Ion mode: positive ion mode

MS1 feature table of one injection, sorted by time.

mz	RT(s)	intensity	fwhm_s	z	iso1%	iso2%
552.555	848	7.3e1	3	-	-	-
498.406	848	6.3e1	5	-	-	-
634.614	848	4.4e1	5	-	-	-
144.987	848	4.3e1	21	-	-	-
409.360	848	4.2e1	9	-	-	-
140.962	848	3.6e1	22	-	-	-
662.232	848	4.6e1	10	-	-	-
472.393	848	4.5e1	7	-	-	-
517.451	848	3.8e1	8	-	-	-
678.263	848	3.7e1	6	-	-	-
576.552	849	6.9e1	27	-	-	-
460.393	849	6.7e1	16	-	-	-
428.419	849	6.7e1	5	-	-	-
498.399	849	5.1e1	8	1	53	-
525.519	849	3.7e1	4	-	-	-
570.466	849	1.5e2	29	-	-	-
504.454	849	7.7e1	19	-	-	-
594.601	849	6.0e1	4	-	-	-
449.398	849	5.9e1	20	-	-	-
154.977	849	5.7e1	3	-	-	-
516.451	849	5.3e1	9	-	-	-
484.492	849	3.6e1	15	-	-	-
443.339	850	5.2e1	31	-	-	-
620.610	850	5.1e1	15	-	-	-
618.591	850	4.9e1	4	-	-	-
495.474	850	4.8e1	4	-	-	-
526.538	850	4.2e1	3	-	-	-
540.447	850	6.1e1	23	-	-	-
602.565	850	5.4e1	17	-	-	-
485.388	850	4.6e1	10	-	-	-
243.893	850	3.8e1	8	-	-	-
549.515	850	3.8e1	7	-	-	-
590.564	851	6.7e1	18	-	-	-
475.408	851	5.8e1	12	-	-	-
441.426	851	5.6e1	5	-	-	-
487.386	851	5.3e1	5	-	-	-
530.468	851	5.1e1	18	-	-	-
568.582	851	4.7e1	8	-	-	-
512.523	851	4.5e1	8	-	-	-
596.618	851	4.1e1	5	-	-	-
313.913	851	4.1e1	11	-	-	-
377.324	851	3.7e1	2	-	-	-
614.488	851	1.5e2	12	1	45	-
578.568	851	7.9e1	5	-	-	-
566.556	851	7.2e1	3	-	-	-
498.500	851	3.6e1	7	-	-	-
520.484	852	8.2e1	8	-	-	-
558.491	852	4.8e1	4	1	49	-
535.493	852	4.3e1	11	-	-	-
509.488	852	4.2e1	3	-	-	-
561.525	852	3.9e1	5	-	-	-
533.491	852	3.8e1	4	-	-	-
425.389	852	6.5e1	6	-	-	-
547.506	852	3.7e1	7	-	-	-
616.468	852	3.7e1	2	-	-	-
550.533	853	1.1e2	18	-	-	-
661.230	853	1.0e2	14	-	-	-
678.255	853	5.8e1	4	-	-	-
435.376	853	4.5e1	9	-	-	-
391.302	853	3.7e1	6	-	-	-
186.983	853	7.9e1	2	-	-	-
532.488	853	7.3e1	10	-	-	-
440.358	853	5.6e1	6	-	-	-
616.576	853	5.0e1	5	-	-	-
591.580	853	5.0e1	6	-	-	-
465.428	854	9.7e1	7	-	-	-
451.410	854	9.0e1	16	-	-	-
521.490	854	5.5e1	15	-	-	-
703.540	854	5.5e1	17	-	-	-
586.527	854	5.4e1	5	-	-	-
630.585	854	4.8e1	6	-	-	-
158.971	854	4.7e1	3	-	-	-
505.459	854	4.7e1	5	-	-	-
461.399	854	4.5e1	6	-	-	-
474.413	854	9.3e1	15	-	-	-
141.964	854	7.4e1	9	-	-	-
498.408	854	7.2e1	8	1	42	-
423.367	854	6.4e1	4	-	-	-
398.378	854	5.2e1	26	-	-	-
505.450	854	4.9e1	4	-	-	-
154.973	854	4.7e1	6	-	-	-
577.560	854	4.3e1	5	-	-	-
612.539	854	3.8e1	4	-	-	-
102.132	855	4.3e1	35	-	-	-
400.394	855	3.7e1	3	-	-	-
570.469	855	1.6e2	30	-	-	-
552.547	855	9.5e1	11	-	-	-
422.384	855	8.5e1	9	-	-	-
580.578	855	7.7e1	9	-	-	-
441.428	855	5.7e1	2	-	-	-
529.438	855	5.5e1	18	-	-	-
446.379	855	5.3e1	18	-	-	-
356.394	855	5.1e1	11	-	-	-
485.393	855	5.1e1	7	-	-	-
565.543	855	4.9e1	5	-	-	-
523.509	855	4.5e1	5	-	-	-
517.457	855	4.2e1	6	-	-	-
407.346	855	4.1e1	5	-	-	-
636.636	855	3.8e1	9	-	-	-
186.988	856	8.9e1	7	-	-	-
